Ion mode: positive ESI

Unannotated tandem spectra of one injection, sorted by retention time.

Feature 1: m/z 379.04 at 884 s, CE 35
309.90: 327
310.93: 999

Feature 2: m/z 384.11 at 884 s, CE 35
252.10: 999

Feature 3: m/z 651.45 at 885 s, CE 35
279.75: 626
608.02: 383
610.29: 298
613.76: 243
616.92: 407
620.03: 351
621.04: 364
622.08: 285
624.23: 490
628.04: 306
629.27: 367
630.19: 293
631.03: 255
633.62: 999
636.82: 866
637.56: 626
640.68: 476
642.21: 308

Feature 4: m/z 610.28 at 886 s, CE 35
195.15: 137
196.19: 48
236.24: 59
237.27: 45
365.29: 103
366.28: 133
368.15: 56
369.24: 107
397.27: 579
398.23: 999
435.19: 31
436.17: 84
437.19: 138
448.21: 556
449.15: 872
578.20: 410
592.30: 40
593.36: 39

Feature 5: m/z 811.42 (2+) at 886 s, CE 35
666.24: 107
666.98: 33
680.36: 503
681.40: 29
722.68: 114
723.45: 41
728.23: 61
736.93: 999
737.88: 39
788.23: 124
788.97: 92
793.71: 77
1065.61: 42
1066.46: 72
1164.53: 68
1165.55: 126
1166.60: 32
1222.56: 79

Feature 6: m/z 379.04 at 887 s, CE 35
310.07: 394
310.95: 999

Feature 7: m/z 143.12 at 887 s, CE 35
97.23: 48
101.21: 25
102.20: 66
115.25: 35
122.09: 121
122.72: 97
125.17: 999
131.04: 23
134.06: 26

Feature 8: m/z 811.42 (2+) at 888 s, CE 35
665.79: 56
666.53: 123
680.19: 578
680.87: 104
722.78: 131
728.04: 66
736.45: 294
737.07: 999
788.35: 205
793.25: 65
794.02: 69
1065.49: 52
1066.40: 70
1164.60: 101
1165.49: 194
1166.50: 72
1221.51: 58
1222.53: 91

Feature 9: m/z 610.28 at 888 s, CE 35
195.11: 105
196.25: 56
236.21: 90
237.28: 47
365.15: 80
366.19: 124
368.09: 76
369.26: 97
397.22: 494
398.30: 909
436.16: 74
437.15: 135
448.21: 469
449.26: 999
577.69: 62
578.29: 307
592.29: 35
593.17: 38

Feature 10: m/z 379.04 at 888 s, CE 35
310.06: 434
311.06: 999

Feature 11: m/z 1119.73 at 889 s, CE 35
665.49: 999
979.32: 419

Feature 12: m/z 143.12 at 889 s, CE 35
71.37: 23
97.31: 66
101.46: 20
102.22: 75
115.17: 43
122.06: 52
122.75: 101
125.19: 999
131.46: 51
134.03: 42

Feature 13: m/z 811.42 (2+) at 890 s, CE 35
666.23: 173
680.21: 467
681.03: 159
722.82: 143
723.48: 41
728.11: 40
736.73: 999
737.56: 274
788.49: 276
793.69: 101
1065.49: 67
1066.52: 75
1067.63: 38
1164.56: 103
1165.54: 188
1166.46: 58
1221.52: 40
1222.54: 93

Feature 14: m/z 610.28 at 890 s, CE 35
192.18: 34
195.21: 130
196.20: 50
236.24: 72
237.29: 39
365.20: 66
366.27: 114
368.11: 78
369.21: 79
397.20: 507
398.20: 999
435.48: 37
436.23: 76
437.21: 146
448.23: 579
449.23: 962
578.21: 362
592.30: 44

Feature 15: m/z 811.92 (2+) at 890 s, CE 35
666.16: 67
666.87: 111
680.54: 733
681.30: 141
723.42: 234
728.60: 61
736.66: 340
737.42: 999
738.40: 39
788.81: 211
789.43: 61
794.12: 158
996.34: 42
1066.48: 91
1067.62: 60
1165.49: 125
1166.51: 163
1223.53: 65

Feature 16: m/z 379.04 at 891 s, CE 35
310.02: 341
310.99: 999

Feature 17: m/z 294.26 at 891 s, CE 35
173.21: 42
249.00: 999
276.09: 40
285.75: 23

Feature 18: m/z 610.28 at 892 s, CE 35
195.15: 127
196.13: 58
236.24: 50
337.22: 40
365.17: 64
366.16: 132
368.19: 68
369.18: 95
397.20: 529
398.21: 956
435.17: 46
436.15: 68
437.13: 105
448.14: 435
449.27: 999
578.32: 329
592.22: 34
593.14: 41

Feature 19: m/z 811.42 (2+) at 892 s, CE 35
666.42: 185
680.23: 493
680.84: 155
681.46: 42
722.98: 158
727.77: 46
728.55: 41
736.78: 999
737.47: 302
788.46: 276
793.58: 101
1065.55: 66
1066.42: 77
1164.67: 87
1165.53: 175
1166.56: 62
1222.53: 77
1223.67: 41

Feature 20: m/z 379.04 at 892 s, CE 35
309.98: 325
310.98: 999

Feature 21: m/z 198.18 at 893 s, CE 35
67.30: 255
69.31: 462
79.38: 188
81.24: 530
83.21: 900
86.35: 279
93.17: 434
95.33: 492
97.26: 999
100.20: 298
107.21: 588
111.31: 461
114.25: 419
121.33: 551
125.17: 211
128.33: 411
180.21: 368
181.25: 566

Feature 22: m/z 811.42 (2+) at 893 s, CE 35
666.22: 180
666.92: 52
680.21: 582
680.96: 163
723.04: 182
736.72: 999
737.42: 376
788.44: 229
793.21: 63
793.95: 84
995.46: 49
1065.41: 48
1066.42: 95
1164.62: 127
1165.54: 155
1166.53: 53
1221.64: 48
1222.60: 98

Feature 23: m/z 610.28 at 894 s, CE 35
174.24: 34
195.16: 187
196.23: 44
236.20: 82
365.26: 119
366.20: 127
368.20: 104
369.20: 71
397.18: 904
398.22: 801
434.24: 46
436.22: 126
437.25: 71
448.19: 999
449.19: 770
577.21: 165
578.31: 295
592.32: 50

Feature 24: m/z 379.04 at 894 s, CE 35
310.01: 276
310.96: 999

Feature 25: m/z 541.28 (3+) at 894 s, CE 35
491.36: 129
497.91: 36
509.68: 81
525.73: 51
582.81: 22
626.44: 25
680.05: 64
736.51: 999
737.48: 24

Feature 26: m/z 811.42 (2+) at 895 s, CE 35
666.52: 132
680.18: 555
680.97: 105
722.88: 174
727.70: 42
736.76: 999
737.39: 235
738.00: 39
788.42: 187
793.22: 67
793.97: 86
995.54: 39
1065.41: 44
1066.50: 70
1164.55: 115
1165.48: 168
1166.50: 64
1222.53: 84

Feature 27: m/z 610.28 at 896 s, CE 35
195.08: 162
196.11: 47
236.22: 60
237.23: 46
337.24: 25
365.16: 65
366.28: 119
368.26: 86
369.13: 110
397.17: 489
398.22: 999
436.11: 114
437.19: 125
448.26: 633
449.20: 976
577.58: 71
578.36: 360
592.31: 26

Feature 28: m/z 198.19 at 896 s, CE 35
69.24: 493
72.27: 287
79.31: 220
81.29: 674
83.21: 999
93.21: 534
95.24: 473
97.28: 960
100.34: 447
107.22: 649
111.30: 260
114.18: 311
121.28: 401
128.25: 313
163.30: 205
170.21: 38
180.09: 349
181.26: 623

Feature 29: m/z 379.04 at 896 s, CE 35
309.99: 311
310.96: 999

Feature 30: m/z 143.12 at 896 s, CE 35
71.34: 23
97.20: 54
102.28: 82
107.24: 22
115.29: 36
122.08: 60
122.72: 137
125.15: 999
130.94: 38
131.71: 35
134.03: 50

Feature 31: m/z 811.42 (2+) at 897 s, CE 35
666.35: 183
680.15: 547
680.95: 176
723.00: 176
728.03: 45
736.78: 999
737.46: 296
788.48: 272
793.27: 37
794.01: 94
995.44: 52
1065.37: 39
1066.39: 88
1164.65: 90
1165.56: 162
1166.60: 58
1221.54: 45
1222.63: 63

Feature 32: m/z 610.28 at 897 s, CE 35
195.22: 158
196.17: 57
236.20: 57
237.23: 43
365.23: 65
366.17: 125
368.20: 83
369.10: 108
397.16: 577
398.19: 999
435.44: 43
436.18: 98
437.25: 171
448.28: 682
449.17: 928
577.41: 83
578.24: 344
592.25: 57

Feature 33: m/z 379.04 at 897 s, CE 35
309.96: 306
310.95: 999

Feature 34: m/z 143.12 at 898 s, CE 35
97.25: 41
101.10: 32
102.18: 85
108.63: 27
115.24: 21
122.45: 189
125.18: 999
130.96: 46
131.70: 43
133.60: 38
134.21: 29

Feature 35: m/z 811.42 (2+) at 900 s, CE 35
666.38: 178
680.34: 630
681.48: 31
722.79: 141
727.90: 59
736.90: 999
738.00: 33
788.24: 148
789.07: 34
793.66: 111
995.38: 41
1065.51: 40
1066.49: 75
1164.56: 83
1165.50: 145
1166.57: 75
1221.63: 38
1222.61: 62

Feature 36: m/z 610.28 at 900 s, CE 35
195.12: 147
196.17: 58
236.15: 67
237.20: 50
337.26: 30
365.19: 76
366.32: 128
368.19: 80
369.25: 112
397.20: 452
398.24: 999
436.18: 77
437.25: 121
448.22: 554
449.18: 974
577.51: 49
578.24: 267
592.74: 34

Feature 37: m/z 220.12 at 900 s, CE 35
72.28: 26
90.21: 374
116.19: 42
174.25: 50
184.10: 293
202.12: 999

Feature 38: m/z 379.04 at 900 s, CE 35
310.04: 396
310.96: 999

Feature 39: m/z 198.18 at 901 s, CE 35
69.31: 367
79.25: 256
81.31: 368
83.32: 999
93.24: 396
95.34: 465
97.25: 932
100.20: 270
107.23: 496
109.33: 192
111.35: 271
114.31: 313
121.28: 523
125.30: 215
128.29: 252
135.11: 189
180.15: 416
181.09: 622

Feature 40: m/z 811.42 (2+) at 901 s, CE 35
308.17: 28
666.32: 155
680.36: 479
722.88: 163
727.93: 69
736.90: 999
737.92: 46
788.52: 146
793.60: 67
794.38: 27
995.36: 28
1065.42: 32
1066.48: 44
1164.53: 71
1165.52: 159
1166.45: 35
1221.58: 35
1222.56: 65

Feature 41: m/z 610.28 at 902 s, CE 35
195.12: 178
196.18: 70
236.22: 67
237.26: 41
365.17: 108
366.30: 142
368.08: 126
369.27: 106
397.24: 834
398.24: 999
436.15: 111
437.25: 128
448.22: 842
449.22: 955
577.22: 132
578.30: 390
592.27: 40
593.32: 50

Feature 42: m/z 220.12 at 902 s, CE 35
72.20: 24
90.23: 410
116.18: 52
174.22: 41
184.17: 279
202.14: 999

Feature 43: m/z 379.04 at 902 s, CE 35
309.93: 304
310.95: 999

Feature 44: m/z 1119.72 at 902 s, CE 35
561.24: 710
634.80: 141
724.07: 422
1100.94: 999

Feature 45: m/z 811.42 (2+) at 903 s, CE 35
666.37: 162
680.22: 514
680.96: 134
722.97: 185
727.97: 62
736.74: 999
737.46: 277
788.56: 263
794.04: 75
802.03: 37
995.50: 39
1065.51: 50
1066.48: 81
1164.52: 87
1165.52: 182
1166.49: 54
1221.74: 31
1222.55: 79

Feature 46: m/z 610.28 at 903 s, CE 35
195.12: 161
196.22: 42
236.28: 101
365.21: 110
366.32: 101
368.12: 113
369.20: 55
397.25: 860
398.24: 699
434.18: 29
435.30: 30
436.14: 145
437.19: 76
448.17: 999
449.24: 661
577.25: 155
578.27: 223
592.29: 51

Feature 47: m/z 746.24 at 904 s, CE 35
261.12: 999
268.81: 45
287.17: 94
302.90: 52
322.09: 66
370.66: 137
389.16: 107
450.96: 136
473.30: 59
544.86: 61
546.70: 53
637.64: 61
656.52: 123
673.37: 63
680.49: 62
710.23: 108
727.79: 85
729.15: 48

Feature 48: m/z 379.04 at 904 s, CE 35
310.14: 394
311.00: 999

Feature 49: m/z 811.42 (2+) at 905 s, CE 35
666.55: 172
679.81: 110
680.44: 522
681.56: 37
722.62: 81
723.28: 61
736.78: 999
737.46: 277
788.24: 157
789.01: 53
793.72: 96
1065.45: 44
1066.45: 75
1164.44: 81
1165.52: 187
1166.54: 51
1221.51: 35
1222.51: 84

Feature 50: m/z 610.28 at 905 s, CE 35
195.10: 155
196.11: 57
236.23: 67
237.17: 34
365.23: 95
366.29: 83
368.24: 66
369.27: 107
397.26: 698
398.25: 932
435.24: 34
436.15: 82
437.17: 106
448.18: 652
449.20: 999
577.27: 73
578.25: 360
592.14: 49

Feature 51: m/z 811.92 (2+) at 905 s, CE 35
666.70: 125
680.21: 301
680.95: 483
722.66: 48
723.46: 160
728.64: 86
736.78: 418
737.50: 999
788.73: 140
789.38: 145
794.05: 146
1066.50: 56
1067.57: 56
1164.43: 72
1165.45: 115
1166.56: 160
1222.65: 52
1223.59: 76

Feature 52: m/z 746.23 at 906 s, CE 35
260.58: 207
261.19: 999
287.12: 171
304.89: 50
311.13: 77
340.19: 75
370.84: 104
379.32: 100
389.11: 52
451.00: 80
468.37: 56
476.01: 85
580.73: 61
674.73: 71
709.09: 100
709.89: 59
710.72: 51
729.06: 62

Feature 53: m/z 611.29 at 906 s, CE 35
195.07: 165
196.24: 92
236.18: 94
237.26: 88
366.28: 91
367.28: 110
369.23: 101
370.19: 95
397.23: 393
398.25: 849
399.27: 887
437.19: 104
438.21: 97
448.30: 217
449.27: 681
450.25: 999
578.56: 109
579.33: 386

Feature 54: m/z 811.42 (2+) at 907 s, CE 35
308.16: 36
666.37: 177
680.21: 554
680.96: 154
722.99: 197
736.75: 999
737.47: 314
788.45: 216
793.28: 60
794.03: 56
801.98: 48
1065.52: 51
1066.45: 63
1164.55: 94
1165.53: 196
1166.52: 68
1221.62: 38
1222.55: 69

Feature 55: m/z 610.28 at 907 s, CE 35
174.14: 30
195.12: 178
196.19: 53
236.18: 90
365.21: 112
366.23: 92
368.14: 104
369.27: 84
397.23: 870
398.25: 666
435.24: 30
436.21: 161
437.19: 67
448.22: 999
449.29: 686
577.21: 156
578.19: 218
592.23: 35

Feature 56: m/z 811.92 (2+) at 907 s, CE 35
666.65: 192
680.14: 257
680.92: 533
722.75: 74
723.53: 150
728.53: 80
736.78: 547
737.51: 999
788.82: 242
789.51: 58
794.06: 156
1066.49: 65
1067.47: 48
1164.50: 60
1165.48: 157
1166.52: 188
1222.58: 55
1223.53: 71

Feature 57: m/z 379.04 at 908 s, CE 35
310.05: 372
311.00: 999

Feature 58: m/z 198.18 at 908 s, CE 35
69.26: 430
72.29: 181
79.31: 176
81.30: 502
83.29: 980
86.24: 210
93.31: 430
95.26: 443
97.13: 999
100.26: 383
107.22: 509
111.20: 382
114.20: 290
121.23: 493
128.22: 282
163.22: 186
180.18: 250
181.20: 767

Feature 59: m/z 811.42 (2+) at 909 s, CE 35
666.25: 137
666.94: 42
680.21: 582
680.98: 170
722.93: 195
727.80: 53
728.61: 60
736.76: 999
737.40: 268
788.51: 191
793.61: 104
1065.51: 47
1066.51: 60
1164.57: 87
1165.54: 147
1166.53: 52
1221.57: 46
1222.53: 71

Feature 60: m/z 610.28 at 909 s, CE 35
195.20: 156
196.13: 60
236.14: 72
237.23: 36
365.16: 57
366.29: 80
368.22: 60
369.26: 100
397.34: 559
398.25: 999
435.28: 63
436.12: 58
437.22: 103
448.21: 526
449.24: 984
577.30: 43
578.31: 349
592.31: 42
